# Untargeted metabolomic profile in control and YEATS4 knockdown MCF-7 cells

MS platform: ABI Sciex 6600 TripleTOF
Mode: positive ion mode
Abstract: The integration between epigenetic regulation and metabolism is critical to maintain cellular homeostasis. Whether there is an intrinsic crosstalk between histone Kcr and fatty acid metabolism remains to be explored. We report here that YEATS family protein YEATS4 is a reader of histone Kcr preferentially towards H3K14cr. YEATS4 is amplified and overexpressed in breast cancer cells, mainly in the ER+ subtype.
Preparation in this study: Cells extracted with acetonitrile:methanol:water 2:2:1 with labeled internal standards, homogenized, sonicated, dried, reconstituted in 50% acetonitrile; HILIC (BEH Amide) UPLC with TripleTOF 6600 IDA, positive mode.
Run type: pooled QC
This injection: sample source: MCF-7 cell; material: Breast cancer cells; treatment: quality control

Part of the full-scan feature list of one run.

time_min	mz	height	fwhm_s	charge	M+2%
5.84	260.206	2.3e3	5	-	-
5.85	203.121	4.3e3	4	-	-
5.85	86.063	3.8e3	3	-	-
5.85	712.200	2.2e3	10	-	-
5.85	960.488	2.1e3	3	-	-
5.85	970.982	2.0e3	3	2	-
5.85	69.035	1.7e3	4	-	-
5.86	92.100	1.4e4	3	-	-
5.86	215.146	4.4e3	5	-	-
5.86	331.222	3.1e3	4	-	-
5.86	73.060	3.0e3	3	-	-
5.86	290.077	2.9e3	5	-	-
5.86	743.381	1.8e3	4	2	-
5.87	258.119	1.4e4	3	-	-
5.87	133.064	8.8e3	5	1	-
5.87	513.147	7.3e3	4	1	-
5.87	88.041	6.1e3	4	-	-
5.87	681.206	5.6e3	5	1	-
5.87	849.263	3.7e3	6	1	-
5.87	177.029	3.6e3	5	-	-
5.87	345.088	3.3e3	5	-	-
5.87	60.045	2.9e3	3	-	-
5.87	675.187	2.3e3	4	1	-
5.87	318.076	2.2e3	4	-	-
5.87	1017.324	2.1e3	8	1	-
5.87	507.131	1.8e3	3	-	-
5.87	317.089	1.7e3	3	-	-
5.88	789.416	1.1e4	3	1	-
5.88	373.228	1.0e4	3	2	-
5.88	479.241	7.8e3	3	2	-
5.88	123.058	6.8e3	12	-	-
5.88	255.106	4.4e3	12	-	-
5.88	563.270	4.0e3	3	2	-
5.88	783.407	3.3e3	3	1	-
5.88	574.262	2.8e3	3	2	-
5.88	679.384	2.7e3	3	-	-
5.88	476.231	2.6e3	3	2	-
5.88	155.047	2.5e3	5	-	-
5.88	490.232	2.4e3	3	-	-
5.88	395.208	2.2e3	3	-	-
5.88	392.203	2.1e3	3	-	-
5.88	805.389	2.0e3	3	1	-
5.88	150.017	2.0e3	5	-	-
5.88	560.762	1.9e3	3	-	-
5.88	582.249	1.8e3	3	-	-
5.88	697.178	1.8e3	4	-	-
5.88	658.290	1.7e3	3	2	-
5.88	655.283	1.7e3	3	2	-
5.88	957.473	1.7e3	3	1	-
5.88	690.375	1.7e3	3	1	-
5.88	743.165	1.7e3	5	-	-
5.88	865.239	1.7e3	5	1	-
5.90	332.107	5.3e3	13	-	-
5.90	310.124	5.2e3	8	1	-
5.90	262.137	4.6e3	5	1	-
5.90	288.239	3.7e3	7	-	-
5.90	357.192	3.5e3	5	1	-
5.90	906.516	3.1e3	4	1	-
5.90	213.104	2.6e3	3	-	-
5.90	354.089	2.2e3	10	-	-
5.90	410.181	2.1e3	4	-	-
5.90	312.058	2.0e3	5	-	-
5.90	529.123	1.7e3	5	-	-
5.91	274.102	5.2e3	7	-	-
5.91	341.194	3.1e3	5	-	-
5.92	145.680	5.4e3	3	-	-
5.92	292.113	4.1e3	7	-	-
5.92	227.108	4.0e3	4	-	-
5.92	60.082	3.6e3	3	-	-
5.92	350.114	3.2e3	4	-	-
5.92	187.113	2.2e3	4	-	-
5.92	126.106	1.9e3	5	-	-
5.93	192.080	4.3e3	8	-	-
5.93	247.138	3.5e3	5	-	-
5.93	287.146	2.6e3	3	-	-
5.94	548.323	4.2e3	7	1	-
5.94	109.078	4.1e3	10	-	-
5.94	136.066	3.7e3	11	-	-
5.94	220.089	3.7e3	2	-	-
5.94	246.190	2.8e3	3	-	-
5.94	446.288	2.7e3	4	-	-
5.94	327.178	2.3e3	5	-	-
5.94	388.269	2.2e3	4	-	-
5.94	486.322	2.0e3	3	-	-
5.94	361.154	1.7e3	6	-	-
5.94	749.427	1.6e3	3	1	-
5.94	168.082	1.6e3	5	-	-
5.95	389.229	6.1e3	4	1	-
5.95	132.080	5.6e3	10	-	-
5.95	212.108	4.7e3	4	-	-
5.95	190.125	3.8e3	3	-	-
5.96	98.978	8.1e3	29	-	-
5.96	173.097	3.2e3	6	-	-
5.96	116.073	2.4e3	12	-	-
5.96	381.094	1.8e3	10	1	-
5.98	95.063	8.2e3	6	-	-
5.98	82.054	3.5e3	6	-	-
5.98	176.133	2.2e3	4	-	-
5.99	547.320	1.4e4	7	-	-
5.99	93.047	1.1e4	4	1	-
